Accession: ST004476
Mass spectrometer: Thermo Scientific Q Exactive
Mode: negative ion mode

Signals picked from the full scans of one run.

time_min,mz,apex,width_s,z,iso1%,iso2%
1.77,165.020,1.3e5,23,-,-,-
1.77,119.061,6.0e4,19,-,-,-
1.77,222.952,5.6e4,28,-,-,-
1.78,101.981,1.5e5,11,-,-,-
1.78,186.958,7.5e4,11,-,-,-
1.79,119.076,1.6e5,4,-,-,-
1.80,166.016,1.3e5,71,-,-,-
1.80,82.041,1.3e5,29,-,-,-
1.80,417.322,1.2e5,11,-,-,-
1.80,301.217,1.0e5,15,-,-,-
1.80,216.880,6.9e4,6,-,-,-
1.80,180.941,6.6e4,13,-,-,-
1.80,396.348,6.2e4,10,-,-,-
1.80,254.176,4.8e4,11,-,-,-
1.80,94.005,4.6e4,30,-,-,-
1.81,231.943,3.0e5,8,-,-,-
1.81,150.002,2.7e5,20,1,9,-
1.81,316.921,1.5e5,7,-,-,-
1.81,118.918,1.4e5,14,-,-,-
1.81,183.037,1.3e5,7,-,-,-
1.81,215.051,1.1e5,14,-,-,-
1.81,266.187,1.0e5,18,-,-,-
1.81,214.880,8.7e4,7,-,-,-
1.81,304.086,7.2e4,6,-,-,-
1.81,401.898,7.2e4,5,-,-,-
1.81,352.213,5.8e4,8,-,-,-
1.81,117.046,5.7e4,15,-,-,-
1.81,288.008,5.2e4,23,-,-,-
1.81,247.181,5.2e4,10,-,-,-
1.81,623.573,4.8e4,8,-,-,-
1.81,195.077,4.8e4,37,-,-,-
1.81,307.077,4.7e4,5,-,-,-
1.82,225.926,3.2e5,7,-,-,-
1.82,235.181,2.2e5,9,1,16,-
1.82,244.897,1.3e5,5,1,24,-
1.82,119.077,1.2e5,4,-,-,-
1.82,118.994,1.2e5,4,-,-,-
1.82,85.974,9.8e4,4,-,-,-
1.82,247.892,7.8e4,5,-,-,-
1.82,166.994,7.4e4,85,-,-,-
1.83,124.984,3.6e5,10,-,-,-
1.83,211.134,3.5e5,14,1,14,-
1.83,205.160,1.9e5,9,-,-,-
1.83,241.899,1.1e5,5,-,-,-
1.83,70.004,1.0e5,28,-,-,-
1.84,106.041,3.2e5,2,-,-,-
1.84,389.291,2.4e5,12,1,24,-
1.84,346.260,1.5e5,8,-,-,-
1.84,165.894,1.2e5,10,-,-,-
1.84,162.940,9.9e4,8,-,-,-
1.84,206.974,8.1e4,10,-,-,-
1.84,133.077,5.0e4,59,-,-,-
1.84,105.046,4.7e4,29,-,-,-
1.85,281.248,3.4e5,8,1,21,-
1.85,269.248,3.4e5,6,1,18,-
1.85,325.184,1.9e5,9,-,-,-
1.85,299.201,1.7e5,7,-,-,-
1.85,165.021,1.3e5,50,-,-,-
1.85,148.970,1.2e5,11,-,-,-
1.85,343.285,1.1e5,6,-,-,-
1.85,163.896,1.1e5,13,-,-,-
1.85,253.217,8.3e4,9,-,-,-
1.85,337.236,7.0e4,4,-,-,-
1.85,151.043,6.3e4,22,-,-,-
1.85,317.250,6.1e4,5,-,-,-
1.85,116.025,5.7e4,21,-,-,-
1.85,136.017,5.6e4,23,-,-,-
1.85,234.158,5.5e4,19,-,-,-
1.85,91.030,5.5e4,12,-,-,-
1.85,357.149,5.5e4,6,-,-,-
1.85,345.282,5.3e4,4,-,-,-
1.85,367.358,5.2e4,7,-,-,-
1.85,140.025,5.1e4,39,-,-,-
1.85,365.267,5.0e4,4,-,-,-
1.86,297.153,1.1e5,9,1,23,-
1.86,182.989,9.5e4,24,-,-,-
1.86,119.008,7.7e4,75,-,-,-
1.86,311.295,7.0e4,8,-,-,-
1.86,147.963,5.9e4,12,-,-,-
1.86,491.145,5.2e4,2,-,-,-
1.87,236.005,4.2e5,6,-,-,-
1.87,241.217,3.5e5,6,1,15,-
1.87,268.031,3.3e5,3,-,-,-
1.87,311.169,3.2e5,8,1,17,-
1.87,241.073,3.0e5,3,-,-,-
1.87,268.049,2.9e5,3,-,-,-
1.87,200.023,2.6e5,3,-,-,-
1.87,315.254,2.1e5,6,-,-,-
1.87,233.030,1.6e5,9,-,-,-
1.87,378.136,1.4e5,4,-,-,-
1.87,488.170,1.2e5,4,-,-,-
1.87,406.428,1.1e5,2,-,-,-
1.87,265.148,9.6e4,8,-,-,-
1.87,355.187,7.7e4,3,-,-,-
1.87,329.183,7.7e4,5,-,-,-
1.87,157.976,7.6e4,2,-,-,-
1.87,339.200,6.1e4,8,-,-,-
1.87,178.087,5.8e4,9,-,-,-
1.87,138.988,5.1e4,28,-,-,-
1.87,190.016,4.5e4,75,-,-,-
1.88,267.090,2.9e5,4,-,-,-
1.88,205.035,2.0e5,3,-,-,-
1.88,213.186,2.0e5,5,-,-,-
1.88,215.015,1.9e5,3,-,-,-
1.88,239.129,1.7e5,14,-,-,-
1.88,195.139,1.6e5,4,-,-,-
1.88,405.904,1.5e5,3,-,-,-
1.88,217.989,1.2e5,2,-,-,-
1.88,395.124,1.2e5,2,-,-,-
1.88,154.994,1.2e5,4,-,-,-
1.88,270.065,1.1e5,2,-,-,-
1.88,180.034,9.9e4,2,-,-,-
1.88,168.066,9.4e4,5,-,-,-
1.88,96.960,8.1e4,5,-,-,-
1.88,249.149,7.6e4,8,-,-,-
1.88,217.012,6.1e4,3,-,-,-
1.88,239.092,5.6e4,9,-,-,-
1.89,580.362,4.4e5,2,1,28,-
1.89,213.150,4.4e5,3,-,-,-
1.89,626.346,4.0e5,2,1,36,-
1.89,813.341,3.9e5,4,1,54,-
1.89,236.105,3.8e5,2,-,-,-
1.89,244.138,3.2e5,2,1,17,-
1.89,155.108,3.1e5,4,-,-,-
1.89,227.165,3.1e5,3,-,-,-
1.89,500.278,3.0e5,3,-,-,-
1.89,340.118,2.8e5,2,-,-,-
1.89,221.155,2.7e5,2,-,-,-
1.89,333.091,2.7e5,2,-,-,-
1.89,101.061,2.7e5,60,-,-,-
1.89,242.122,2.6e5,2,1,23,-
1.89,188.035,2.6e5,4,-,-,-
1.89,299.259,2.5e5,2,-,-,-
1.89,356.103,2.3e5,2,-,-,-
1.89,209.155,2.3e5,3,-,-,-
1.89,210.150,2.3e5,2,-,-,-
1.89,295.609,2.2e5,2,-,-,-
1.89,582.377,1.9e5,3,-,-,-
1.89,524.278,1.9e5,3,-,-,-
1.89,185.155,1.9e5,4,-,-,-
1.89,263.052,1.9e5,3,-,-,-
1.89,255.197,1.9e5,2,-,-,-
1.89,277.123,1.8e5,2,-,-,-
1.89,309.171,1.8e5,2,-,-,-
1.89,270.171,1.7e5,2,-,-,-
1.89,241.181,1.5e5,2,-,-,-
1.89,555.273,1.5e5,2,-,-,-
1.89,467.156,1.4e5,2,-,-,-
1.89,452.278,1.4e5,3,-,-,-
1.89,269.139,1.3e5,4,-,-,-
1.89,285.207,1.3e5,3,-,-,-
1.89,330.032,1.3e5,4,-,-,-
1.89,191.108,1.3e5,11,-,-,-
1.89,283.191,1.2e5,2,-,-,-
1.89,215.165,1.2e5,4,-,-,-
1.89,216.106,1.2e5,2,-,-,-
1.89,365.118,1.2e5,2,-,-,-
1.89,192.049,1.1e5,2,-,-,-
1.89,313.238,1.1e5,2,-,-,-
1.89,182.046,1.1e5,4,-,-,-
1.89,215.129,1.1e5,3,-,-,-
1.89,498.289,1.1e5,2,-,-,-
1.89,357.155,1.0e5,2,-,-,-
1.89,229.144,1.0e5,4,-,-,-
1.89,234.150,9.8e4,3,-,-,-
1.89,297.134,9.4e4,4,-,-,-
1.89,243.196,8.8e4,3,-,-,-
1.89,480.309,8.0e4,2,-,-,-
1.89,201.150,8.0e4,2,-,-,-
1.89,279.614,7.6e4,2,-,-,-
1.89,225.150,7.4e4,4,-,-,-
1.89,243.160,7.4e4,4,-,-,-
1.89,193.123,7.3e4,2,-,-,-
1.89,273.134,7.2e4,5,-,-,-
1.89,255.160,7.1e4,2,-,-,-
1.89,179.071,7.0e4,5,-,-,-
1.89,359.078,7.0e4,2,-,-,-
1.89,287.223,5.9e4,2,-,-,-
1.89,147.012,5.8e4,5,-,-,-
1.89,311.223,5.6e4,2,-,-,-
1.89,257.139,5.3e4,6,-,-,-
1.89,331.176,5.3e4,4,-,-,-
1.89,231.124,5.2e4,5,-,-,-
1.89,194.082,5.1e4,9,-,-,-
1.89,125.097,4.8e4,30,-,-,-
1.89,180.067,4.7e4,43,-,-,-
1.90,143.108,4.3e5,15,1,9,-
1.90,211.097,3.2e5,3,-,-,-
1.90,163.076,2.4e5,3,-,-,-
1.90,144.045,2.4e5,4,-,-,-
1.90,159.103,2.0e5,4,-,-,-
1.90,173.118,2.0e5,3,-,-,-
1.90,199.134,2.0e5,4,-,-,-
1.90,181.062,2.0e5,3,-,-,-
1.90,188.075,1.8e5,2,-,-,-
1.90,129.092,1.8e5,20,-,-,-
1.90,124.052,1.7e5,3,-,-,-
1.90,185.118,1.5e5,4,-,-,-
1.90,121.041,1.4e5,3,-,-,-
1.90,200.075,1.4e5,2,-,-,-
